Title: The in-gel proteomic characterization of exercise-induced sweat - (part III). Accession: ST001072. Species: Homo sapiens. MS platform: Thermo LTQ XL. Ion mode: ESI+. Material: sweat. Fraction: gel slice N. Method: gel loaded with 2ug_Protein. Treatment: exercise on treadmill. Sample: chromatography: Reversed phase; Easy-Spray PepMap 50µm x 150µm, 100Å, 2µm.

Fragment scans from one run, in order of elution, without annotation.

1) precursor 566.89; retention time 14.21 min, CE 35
peak_mz | int
---: | ---:
430.90 | 100
452.30 | 14
453.08 | 25
470.86 | 5
472.78 | 55
525.01 | 4
547.13 | 4
548.13 | 14
548.87 | 47
549.83 | 8
557.48 | 7
566.93 | 7

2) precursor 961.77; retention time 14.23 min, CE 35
peak_mz | int
---: | ---:
824.92 | 56
825.88 | 57
843.07 | 14
846.65 | 63
847.50 | 100
848.25 | 24
899.59 | 21
912.20 | 14
912.89 | 17
926.11 | 18
934.22 | 17
942.51 | 23
943.50 | 87
944.18 | 95

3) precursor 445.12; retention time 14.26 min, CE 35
peak_mz | int
---: | ---:
309.09 | 5
331.06 | 15
341.05 | 24
348.71 | 4
350.88 | 22
364.97 | 5
398.90 | 6
408.80 | 4
417.04 | 6
426.33 | 16
426.96 | 100
428.39 | 21
429.20 | 95
444.97 | 11

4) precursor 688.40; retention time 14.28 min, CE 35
peak_mz | int
---: | ---:
368.27 | 30
386.21 | 29
403.43 | 45
414.17 | 47
518.23 | 15
560.41 | 41
573.83 | 43
574.98 | 17
593.81 | 20
594.80 | 25
653.50 | 18
669.80 | 66
670.71 | 100
676.92 | 15

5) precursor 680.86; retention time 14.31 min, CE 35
peak_mz | int
---: | ---:
544.35 | 5
545.06 | 22
565.94 | 7
567.03 | 22
584.31 | 7
585.12 | 5
586.81 | 100
604.09 | 9
644.76 | 5
662.06 | 10
662.84 | 33
663.63 | 7
671.39 | 9
680.71 | 6

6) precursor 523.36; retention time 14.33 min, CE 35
peak_mz | int
---: | ---:
267.20 | 15
377.42 | 39
386.87 | 5
395.27 | 100
408.97 | 6
428.96 | 17
430.00 | 4
446.58 | 3
486.79 | 7
504.91 | 40
505.82 | 12
513.61 | 4
514.40 | 5

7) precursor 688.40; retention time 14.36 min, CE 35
peak_mz | int
---: | ---:
368.04 | 22
386.34 | 22
396.24 | 26
403.41 | 45
414.20 | 48
518.40 | 18
552.81 | 19
560.42 | 34
573.93 | 34
574.94 | 13
593.97 | 19
595.01 | 24
669.87 | 67
670.65 | 100

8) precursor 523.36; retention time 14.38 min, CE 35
peak_mz | int
---: | ---:
267.18 | 12
377.38 | 34
395.32 | 100
428.93 | 9
487.02 | 4
504.90 | 25
505.91 | 8
514.56 | 3

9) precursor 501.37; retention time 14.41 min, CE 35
peak_mz | int
---: | ---:
242.25 | 11
257.11 | 26
275.27 | 58
355.35 | 17
373.11 | 9
386.84 | 28
388.21 | 14
404.90 | 12
406.79 | 21
465.59 | 9
482.42 | 25
483.04 | 100
484.06 | 14
491.77 | 12

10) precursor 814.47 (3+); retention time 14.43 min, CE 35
peak_mz | int
---: | ---:
677.82 | 23
678.90 | 20
699.77 | 84
700.86 | 29
719.15 | 13
720.89 | 33
756.39 | 12
774.36 | 13
778.02 | 25
785.92 | 34
794.07 | 27
795.94 | 100
796.83 | 55
797.76 | 15

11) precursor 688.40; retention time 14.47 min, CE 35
peak_mz | int
---: | ---:
275.32 | 17
301.09 | 13
368.14 | 28
386.43 | 19
396.17 | 15
403.30 | 56
414.23 | 38
518.47 | 16
542.34 | 21
560.27 | 45
573.91 | 28
652.38 | 12
653.58 | 16
670.43 | 100

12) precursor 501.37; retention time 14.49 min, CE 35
peak_mz | int
---: | ---:
227.21 | 10
242.24 | 9
257.23 | 39
275.27 | 51
355.16 | 10
373.37 | 16
387.06 | 10
388.30 | 17
404.93 | 13
406.90 | 15
482.29 | 13
483.07 | 100
491.59 | 8
492.35 | 8

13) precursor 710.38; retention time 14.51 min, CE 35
peak_mz | int
---: | ---:
279.22 | 4
297.28 | 7
425.41 | 14
454.33 | 52
564.39 | 35
573.91 | 5
582.47 | 100
595.84 | 9
615.86 | 4
616.88 | 10
674.12 | 4
675.56 | 5
691.83 | 13
692.60 | 38

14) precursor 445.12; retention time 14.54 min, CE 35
peak_mz | int
---: | ---:
331.03 | 15
341.13 | 16
347.16 | 8
350.91 | 19
351.84 | 5
399.08 | 8
424.99 | 6
426.17 | 18
426.93 | 100
427.93 | 8
429.16 | 98
432.55 | 5
435.44 | 25
444.98 | 8

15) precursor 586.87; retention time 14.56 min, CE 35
peak_mz | int
---: | ---:
450.73 | 10
472.02 | 15
473.09 | 22
492.16 | 11
493.02 | 81
529.56 | 11
540.90 | 10
566.91 | 10
568.09 | 36
568.91 | 100
569.87 | 21
577.42 | 30
578.36 | 12
586.80 | 19

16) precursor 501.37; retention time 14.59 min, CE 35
peak_mz | int
---: | ---:
242.04 | 12
257.22 | 38
275.19 | 75
355.14 | 22
373.32 | 22
386.82 | 17
388.18 | 26
404.62 | 10
406.92 | 19
443.92 | 8
465.47 | 8
482.89 | 100
483.69 | 31
491.62 | 11

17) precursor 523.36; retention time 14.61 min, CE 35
peak_mz | int
---: | ---:
267.16 | 14
377.30 | 38
395.37 | 100
428.85 | 6
505.01 | 23
506.07 | 4
514.08 | 4

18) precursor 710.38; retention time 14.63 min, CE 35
peak_mz | int
---: | ---:
279.31 | 4
297.24 | 9
425.39 | 19
454.29 | 50
564.37 | 41
582.43 | 100
595.87 | 8
615.95 | 3
616.91 | 8
674.61 | 4
675.58 | 3
691.85 | 10
692.57 | 33
696.09 | 5

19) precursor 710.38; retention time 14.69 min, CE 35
peak_mz | int
---: | ---:
279.24 | 7
297.23 | 8
407.48 | 3
425.39 | 20
454.34 | 60
564.34 | 41
582.46 | 100
596.01 | 12
615.90 | 4
616.98 | 6
675.64 | 5
691.91 | 12
692.59 | 31

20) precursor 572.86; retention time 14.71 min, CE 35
peak_mz | int
---: | ---:
175.09 | 14
436.92 | 43
458.03 | 10
458.95 | 61
476.97 | 10
478.94 | 34
550.87 | 9
553.08 | 8
554.32 | 26
555.09 | 100
556.24 | 11
562.78 | 9
563.44 | 27
572.83 | 13

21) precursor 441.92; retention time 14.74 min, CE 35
peak_mz | int
---: | ---:
158.99 | 12
327.03 | 9
327.87 | 10
346.98 | 15
348.04 | 15
392.58 | 6
393.35 | 7
397.26 | 9
423.02 | 62
424.04 | 100
424.97 | 29
432.34 | 15
433.36 | 11
441.83 | 7

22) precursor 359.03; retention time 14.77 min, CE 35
peak_mz | int
---: | ---:
264.82 | 3
268.11 | 6
269.16 | 12
270.09 | 15
271.07 | 6
279.00 | 6
287.19 | 3
288.00 | 3
327.02 | 7
341.03 | 100
342.13 | 3
342.99 | 3
358.96 | 7

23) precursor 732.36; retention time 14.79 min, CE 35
peak_mz | int
---: | ---:
447.28 | 5
509.37 | 4
527.42 | 7
586.47 | 6
604.38 | 6
617.76 | 5
712.41 | 12
714.37 | 100
715.31 | 4

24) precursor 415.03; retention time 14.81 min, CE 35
peak_mz | int
---: | ---:
300.87 | 26
320.96 | 8
326.97 | 100
344.75 | 11
395.97 | 4
396.90 | 17
399.18 | 4

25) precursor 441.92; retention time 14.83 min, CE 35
peak_mz | int
---: | ---:
159.01 | 16
326.65 | 10
327.85 | 18
346.56 | 21
347.76 | 22
376.09 | 9
392.68 | 10
393.30 | 20
397.01 | 16
422.97 | 100
424.06 | 93
424.93 | 34
432.32 | 19
433.60 | 24

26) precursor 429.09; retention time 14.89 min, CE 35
peak_mz | int
---: | ---:
293.04 | 6
318.92 | 5
334.89 | 4
341.02 | 100
358.65 | 9
410.85 | 11

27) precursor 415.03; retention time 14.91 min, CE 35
peak_mz | int
---: | ---:
300.87 | 29
321.00 | 7
327.01 | 100
344.86 | 12
396.36 | 7
397.13 | 12
399.12 | 4
406.01 | 5

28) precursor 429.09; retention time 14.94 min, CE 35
peak_mz | int
---: | ---:
293.08 | 4
318.97 | 6
334.91 | 5
341.06 | 100
358.72 | 10
410.94 | 10

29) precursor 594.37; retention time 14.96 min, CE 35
peak_mz | int
---: | ---:
310.28 | 10
420.33 | 8
438.46 | 37
479.90 | 12
499.82 | 5
500.89 | 6
533.33 | 4
534.41 | 44
537.00 | 6
575.51 | 7
576.47 | 100
577.57 | 5
584.54 | 6
585.89 | 5

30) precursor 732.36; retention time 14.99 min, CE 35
peak_mz | int
---: | ---:
447.30 | 6
509.30 | 3
527.47 | 6
586.35 | 7
604.37 | 6
617.81 | 7
712.43 | 8
714.40 | 100

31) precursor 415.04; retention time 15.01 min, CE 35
peak_mz | int
---: | ---:
300.91 | 26
320.94 | 8
326.96 | 100
344.82 | 11
396.30 | 11
397.10 | 14
399.08 | 5
405.87 | 5

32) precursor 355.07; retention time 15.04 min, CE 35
peak_mz | int
---: | ---:
267.02 | 100
284.98 | 15
336.89 | 5
339.05 | 4

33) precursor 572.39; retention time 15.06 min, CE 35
peak_mz | int
---: | ---:
175.14 | 36
436.97 | 10
459.13 | 16
478.92 | 12
512.41 | 9
519.38 | 11
520.33 | 18
536.58 | 11
537.66 | 12
538.53 | 12
553.90 | 21
554.59 | 44
555.45 | 100
563.07 | 15

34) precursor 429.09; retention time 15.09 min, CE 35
peak_mz | int
---: | ---:
292.95 | 5
315.04 | 3
318.82 | 5
334.94 | 3
341.04 | 100
358.80 | 8
410.87 | 12

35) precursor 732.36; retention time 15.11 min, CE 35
peak_mz | int
---: | ---:
447.38 | 6
527.30 | 8
585.82 | 3
586.43 | 7
603.76 | 4
604.55 | 7
617.69 | 5
618.40 | 4
712.51 | 12
713.82 | 21
714.49 | 100

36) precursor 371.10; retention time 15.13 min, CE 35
peak_mz | int
---: | ---:
129.07 | 4
259.00 | 5
283.12 | 6
352.86 | 26
355.04 | 100

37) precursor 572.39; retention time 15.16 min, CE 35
peak_mz | int
---: | ---:
175.16 | 47
286.25 | 11
458.11 | 10
459.18 | 16
512.30 | 13
519.43 | 18
520.49 | 16
537.48 | 12
538.44 | 17
553.89 | 25
554.82 | 73
555.55 | 100
562.46 | 10
563.31 | 11

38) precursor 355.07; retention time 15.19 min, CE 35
peak_mz | int
---: | ---:
267.04 | 100
284.94 | 14
337.00 | 4
339.12 | 4

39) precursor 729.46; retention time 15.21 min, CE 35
peak_mz | int
---: | ---:
413.42 | 8
431.45 | 20
498.46 | 7
508.53 | 8
526.38 | 50
530.40 | 27
565.46 | 10
583.41 | 31
600.92 | 10
601.58 | 100
614.92 | 9
710.76 | 18
711.56 | 94
712.68 | 12

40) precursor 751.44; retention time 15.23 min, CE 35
peak_mz | int
---: | ---:
605.47 | 4
623.42 | 100
732.51 | 4
733.55 | 6

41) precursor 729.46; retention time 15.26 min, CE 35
peak_mz | int
---: | ---:
299.24 | 8
356.28 | 7
413.41 | 9
431.31 | 17
508.38 | 7
526.47 | 48
530.42 | 25
565.46 | 11
583.47 | 33
601.41 | 100
614.94 | 7
693.35 | 7
710.90 | 31
711.62 | 73

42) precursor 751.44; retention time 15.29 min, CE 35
peak_mz | int
---: | ---:
605.48 | 4
623.44 | 100
732.54 | 4
733.54 | 6

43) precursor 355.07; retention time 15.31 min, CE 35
peak_mz | int
---: | ---:
267.02 | 100
284.92 | 17
337.06 | 5
339.11 | 5

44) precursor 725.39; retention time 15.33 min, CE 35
peak_mz | int
---: | ---:
253.12 | 9
352.28 | 8
365.22 | 9
462.32 | 6
480.29 | 41
498.42 | 12
551.50 | 16
561.28 | 10
579.42 | 100
597.41 | 19
610.71 | 17
702.93 | 9
706.78 | 15
707.52 | 27

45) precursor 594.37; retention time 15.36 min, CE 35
peak_mz | int
---: | ---:
310.26 | 11
420.44 | 9
437.77 | 5
438.39 | 45
479.91 | 6
534.37 | 50
575.81 | 12
576.52 | 100
584.03 | 4
585.03 | 4

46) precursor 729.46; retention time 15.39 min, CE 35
peak_mz | int
---: | ---:
299.19 | 7
356.31 | 5
413.25 | 7
431.32 | 20
498.44 | 7
508.38 | 7
526.50 | 52
530.41 | 24
565.39 | 10
583.43 | 25
601.47 | 100
693.62 | 5
711.49 | 93
712.55 | 7

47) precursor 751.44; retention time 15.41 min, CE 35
peak_mz | int
---: | ---:
605.49 | 4
623.48 | 100
732.83 | 3
733.65 | 5

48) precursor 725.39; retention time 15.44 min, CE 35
peak_mz | int
---: | ---:
253.16 | 9
352.32 | 10
365.32 | 7
462.30 | 8
480.33 | 45
498.42 | 11
551.46 | 15
561.46 | 10
579.38 | 100
597.50 | 16
610.55 | 13
611.27 | 8
703.71 | 7
707.28 | 34

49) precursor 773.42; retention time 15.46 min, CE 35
peak_mz | int
---: | ---:
361.30 | 19
417.29 | 18
418.37 | 28
435.40 | 22
474.34 | 49
475.48 | 22
520.40 | 100
577.49 | 40
605.42 | 43
610.48 | 19
658.84 | 17
753.60 | 31
754.75 | 42
755.58 | 86

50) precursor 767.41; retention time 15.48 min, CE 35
peak_mz | int
---: | ---:
411.25 | 19
423.30 | 6
451.24 | 11
468.34 | 22
536.51 | 23
604.51 | 5
621.39 | 9
638.77 | 6
639.53 | 25
652.91 | 5
731.47 | 9
732.48 | 8
748.38 | 12
749.50 | 100

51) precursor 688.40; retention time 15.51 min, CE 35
peak_mz | int
---: | ---:
275.22 | 20
301.07 | 20
312.23 | 25
368.18 | 41
386.24 | 34
396.24 | 27
403.34 | 84
414.18 | 69
518.44 | 26
542.27 | 29
560.39 | 77
653.62 | 22
669.82 | 18
670.49 | 100

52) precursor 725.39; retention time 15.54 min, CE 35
peak_mz | int
---: | ---:
253.13 | 10
334.19 | 7
352.15 | 11
480.24 | 46
498.47 | 13
551.43 | 17
561.42 | 9
579.32 | 100
597.50 | 18
610.56 | 16
703.14 | 11
706.82 | 17
707.57 | 24
716.04 | 8

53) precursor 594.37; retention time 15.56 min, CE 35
peak_mz | int
---: | ---:
310.23 | 11
420.40 | 11
438.41 | 48
534.33 | 57
535.37 | 3
536.81 | 4
541.54 | 4
576.43 | 100
577.55 | 6
584.64 | 5
585.52 | 3

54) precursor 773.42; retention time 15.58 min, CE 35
peak_mz | int
---: | ---:
361.30 | 18
417.46 | 17
418.41 | 28
435.24 | 17
474.32 | 62
520.43 | 100
574.38 | 21
577.52 | 36
605.43 | 48
610.35 | 16
659.11 | 16
753.78 | 32
754.72 | 21
755.57 | 81

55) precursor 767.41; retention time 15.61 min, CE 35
peak_mz | int
---: | ---:
411.27 | 17
451.32 | 6
468.38 | 18
536.34 | 23
564.50 | 5
568.46 | 5
581.55 | 5
604.43 | 5
621.43 | 9
639.44 | 22
652.91 | 5
731.53 | 6
732.63 | 6
749.43 | 100

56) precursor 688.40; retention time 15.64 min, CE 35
peak_mz | int
---: | ---:
275.28 | 20
301.19 | 18
312.40 | 13
368.12 | 33
369.18 | 17
386.39 | 29
396.19 | 22
403.31 | 70
414.24 | 66
518.35 | 18
542.36 | 23
560.36 | 61
653.45 | 15
670.40 | 100

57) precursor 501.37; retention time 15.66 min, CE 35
peak_mz | int
---: | ---:
227.11 | 17
242.18 | 24
257.21 | 60
275.25 | 100
355.34 | 27
373.42 | 17
386.87 | 13
388.37 | 26
451.78 | 14
452.44 | 11
482.77 | 60
483.60 | 58
491.48 | 24
492.35 | 25

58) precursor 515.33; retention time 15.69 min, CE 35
peak_mz | int
---: | ---:
175.18 | 49
225.22 | 13
242.15 | 48
257.26 | 68
274.20 | 15
341.39 | 20
367.21 | 12
416.20 | 15
480.39 | 49
481.39 | 67
496.84 | 26
497.63 | 54
498.42 | 100
505.96 | 19

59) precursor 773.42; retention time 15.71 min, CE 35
peak_mz | int
---: | ---:
361.34 | 15
418.34 | 37
435.31 | 19
474.30 | 58
475.38 | 15
520.46 | 100
574.48 | 16
577.52 | 37
587.43 | 14
605.55 | 34
610.48 | 15
753.51 | 24
754.42 | 17
755.44 | 86

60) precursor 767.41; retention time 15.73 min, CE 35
peak_mz | int
---: | ---:
411.32 | 24
423.31 | 6
451.22 | 11
468.34 | 24
536.39 | 33
564.32 | 7
581.42 | 8
604.46 | 8
621.46 | 12
639.41 | 39
653.16 | 8
731.47 | 8
748.93 | 25
749.61 | 100

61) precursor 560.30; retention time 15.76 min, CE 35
peak_mz | int
---: | ---:
275.26 | 100
301.08 | 20
312.22 | 21
368.19 | 30
369.15 | 18
386.40 | 28
390.32 | 34
396.16 | 17
414.22 | 31
499.37 | 42
500.31 | 14
525.33 | 33
541.69 | 19
542.49 | 52

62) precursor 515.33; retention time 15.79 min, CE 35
peak_mz | int
---: | ---:
175.05 | 50
225.24 | 12
242.14 | 51
257.14 | 69
274.23 | 20
341.21 | 23
367.30 | 12
368.28 | 13
385.34 | 14
480.39 | 45
481.36 | 64
496.60 | 17
497.56 | 40
498.47 | 100

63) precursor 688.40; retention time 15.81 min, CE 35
peak_mz | int
---: | ---:
275.22 | 19
301.08 | 20
312.20 | 22
368.17 | 45
386.30 | 40
396.23 | 26
403.31 | 84
414.27 | 74
518.42 | 21
542.42 | 26
560.35 | 72
653.49 | 18
669.77 | 19
670.47 | 100

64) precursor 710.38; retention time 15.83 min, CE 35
peak_mz | int
---: | ---:
279.27 | 5
297.12 | 9
425.40 | 17
436.31 | 3
454.28 | 53
564.35 | 35
582.40 | 100
596.46 | 11
675.38 | 4
691.78 | 6
692.52 | 31

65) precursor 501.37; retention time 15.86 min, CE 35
peak_mz | int
---: | ---:
227.05 | 14
242.14 | 18
257.21 | 54
275.26 | 86
355.36 | 29
373.40 | 24
387.04 | 11
388.40 | 23
451.61 | 10
452.46 | 12
482.31 | 9
483.40 | 100
492.00 | 26
492.97 | 12

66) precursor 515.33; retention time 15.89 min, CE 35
peak_mz | int
---: | ---:
175.08 | 51
225.17 | 15
242.13 | 45
257.26 | 59
271.21 | 11
274.15 | 21
341.25 | 20
367.26 | 12
368.32 | 12
385.09 | 13
480.35 | 48
481.32 | 67
497.47 | 34
498.45 | 100

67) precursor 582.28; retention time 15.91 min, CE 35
peak_mz | int
---: | ---:
297.09 | 4
308.18 | 4
383.21 | 5
454.26 | 100
521.28 | 4
563.59 | 4
564.45 | 17

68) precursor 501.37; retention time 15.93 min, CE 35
peak_mz | int
---: | ---:
227.19 | 13
242.10 | 14
257.22 | 53
275.17 | 93
355.37 | 26
373.31 | 21
388.32 | 20
452.41 | 12
465.43 | 17
466.39 | 15
482.28 | 13
483.28 | 100
491.60 | 39
492.54 | 24

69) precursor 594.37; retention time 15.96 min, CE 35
peak_mz | int
---: | ---:
310.28 | 14
420.37 | 11
438.35 | 58
479.86 | 4
533.57 | 8
534.51 | 59
536.70 | 4
541.27 | 4
550.43 | 4
575.83 | 15
576.50 | 100
577.54 | 6
585.03 | 5

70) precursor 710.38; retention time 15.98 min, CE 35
peak_mz | int
---: | ---:
279.24 | 6
297.18 | 8
425.29 | 14
454.32 | 45
564.36 | 38
582.38 | 100
596.35 | 13
660.93 | 4
675.47 | 4
688.56 | 5
691.54 | 7
692.48 | 35

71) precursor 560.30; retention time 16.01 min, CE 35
peak_mz | int
---: | ---:
275.19 | 100
301.27 | 20
312.22 | 21
368.27 | 29
369.25 | 18
386.28 | 34
390.26 | 32
396.29 | 12
414.39 | 26
499.36 | 54
500.36 | 16
525.43 | 35
541.53 | 11
542.38 | 45

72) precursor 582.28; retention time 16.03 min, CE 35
peak_mz | int
---: | ---:
297.18 | 5
383.22 | 4
454.24 | 100
564.44 | 14

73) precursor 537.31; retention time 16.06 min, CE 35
peak_mz | int
---: | ---:
381.29 | 26
477.36 | 51
518.82 | 14
519.42 | 100
520.37 | 5
527.90 | 4

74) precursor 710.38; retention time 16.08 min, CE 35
peak_mz | int
---: | ---:
279.25 | 5
297.19 | 7
425.39 | 15
454.32 | 55
564.43 | 39
582.38 | 100
596.53 | 13
661.12 | 4
675.56 | 4
688.70 | 6
691.30 | 4
692.42 | 39

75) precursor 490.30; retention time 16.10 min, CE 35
peak_mz | int
---: | ---:
158.20 | 8
175.10 | 26
215.06 | 9
259.14 | 41
402.11 | 20
428.30 | 7
429.25 | 11
446.40 | 100
455.29 | 14
471.34 | 9
472.30 | 49
473.33 | 44
480.66 | 13
481.53 | 10

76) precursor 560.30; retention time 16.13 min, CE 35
peak_mz | int
---: | ---:
275.22 | 100
301.21 | 22
312.23 | 23
368.20 | 31
369.30 | 16
386.19 | 31
390.22 | 36
396.23 | 15
414.21 | 32
499.34 | 54
500.32 | 16
525.39 | 35
541.90 | 21
542.51 | 37

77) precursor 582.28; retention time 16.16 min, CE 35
peak_mz | int
---: | ---:
297.31 | 4
383.20 | 4
454.23 | 100
521.26 | 4
563.54 | 4
564.48 | 13

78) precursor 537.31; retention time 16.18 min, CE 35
peak_mz | int
---: | ---:
381.29 | 19
476.61 | 4
477.33 | 38
519.36 | 100
520.42 | 5

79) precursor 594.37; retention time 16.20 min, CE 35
peak_mz | int
---: | ---:
310.30 | 11
420.33 | 9
438.34 | 46
479.81 | 4
533.86 | 16
534.49 | 38
541.51 | 4
571.95 | 6
576.43 | 100
577.40 | 8
585.01 | 7

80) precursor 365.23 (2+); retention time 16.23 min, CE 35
peak_mz | int
---: | ---:
129.15 | 12
337.22 | 4
346.44 | 3
347.09 | 15
348.03 | 5
356.69 | 100
357.34 | 26
431.46 | 6
530.42 | 18
531.35 | 5
583.37 | 3
601.45 | 41
602.40 | 10

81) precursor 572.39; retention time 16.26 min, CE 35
peak_mz | int
---: | ---:
175.19 | 39
286.26 | 10
416.31 | 6
494.45 | 8
512.39 | 11
519.43 | 16
520.43 | 15
536.43 | 8
537.45 | 13
538.44 | 15
553.44 | 7
554.51 | 41
555.48 | 100
562.99 | 8

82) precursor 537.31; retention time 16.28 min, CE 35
peak_mz | int
---: | ---:
381.31 | 21
477.31 | 44
519.35 | 100
520.46 | 5

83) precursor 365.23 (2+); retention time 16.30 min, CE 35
peak_mz | int
---: | ---:
129.13 | 12
337.13 | 5
347.16 | 10
348.07 | 4
356.69 | 100
357.36 | 31
431.36 | 5
530.43 | 18
531.42 | 4
601.46 | 40
602.51 | 10

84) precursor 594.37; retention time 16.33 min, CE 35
peak_mz | int
---: | ---:
310.18 | 12
420.33 | 9
438.40 | 45
533.69 | 7
534.43 | 45
536.91 | 3
541.46 | 5
562.65 | 3
571.76 | 5
572.65 | 4
576.42 | 100
577.44 | 5
584.77 | 6
585.51 | 4

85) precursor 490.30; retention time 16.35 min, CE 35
peak_mz | int
---: | ---:
175.13 | 21
214.93 | 8
259.22 | 40
276.11 | 7
401.08 | 7
402.04 | 22
429.27 | 12
446.36 | 100
455.30 | 13
471.56 | 8
472.40 | 44
473.37 | 39
480.70 | 12
481.50 | 8

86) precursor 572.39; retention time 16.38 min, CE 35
peak_mz | int
---: | ---:
175.14 | 46
286.19 | 10
416.37 | 7
459.23 | 7
494.37 | 9
512.47 | 12
519.38 | 17
520.40 | 16
536.43 | 8
537.46 | 11
538.48 | 19
554.45 | 44
555.47 | 100
562.62 | 6

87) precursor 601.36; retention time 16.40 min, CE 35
peak_mz | int
---: | ---:
204.16 | 18
299.11 | 37
353.33 | 19
370.28 | 44
374.39 | 18
398.32 | 34
427.22 | 27
431.33 | 100
437.44 | 27
455.21 | 20
566.42 | 31
579.04 | 16
582.64 | 31
583.65 | 84

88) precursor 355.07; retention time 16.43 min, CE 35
peak_mz | int
---: | ---:
266.99 | 100
284.95 | 16
336.40 | 4
337.15 | 5
339.14 | 4

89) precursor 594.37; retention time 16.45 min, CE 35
peak_mz | int
---: | ---:
310.28 | 13
420.47 | 11
438.30 | 51
480.24 | 4
533.84 | 14
534.46 | 45
541.24 | 6
562.18 | 4
571.95 | 9
572.98 | 4
575.85 | 15
576.51 | 100
577.41 | 8
584.98 | 12

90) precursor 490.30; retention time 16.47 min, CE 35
peak_mz | int
---: | ---:
175.21 | 26
187.22 | 7
214.92 | 9
259.17 | 39
402.16 | 23
428.30 | 8
429.38 | 7
437.40 | 10
446.38 | 100
455.37 | 13
472.28 | 44
473.28 | 47
480.75 | 11
481.55 | 9

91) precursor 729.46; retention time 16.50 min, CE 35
peak_mz | int
---: | ---:
299.16 | 8
374.33 | 5
413.41 | 9
431.32 | 20
498.39 | 7
508.41 | 8
526.40 | 48
530.50 | 24
565.46 | 9
583.44 | 26
601.48 | 100
693.51 | 6
711.57 | 83
712.64 | 7
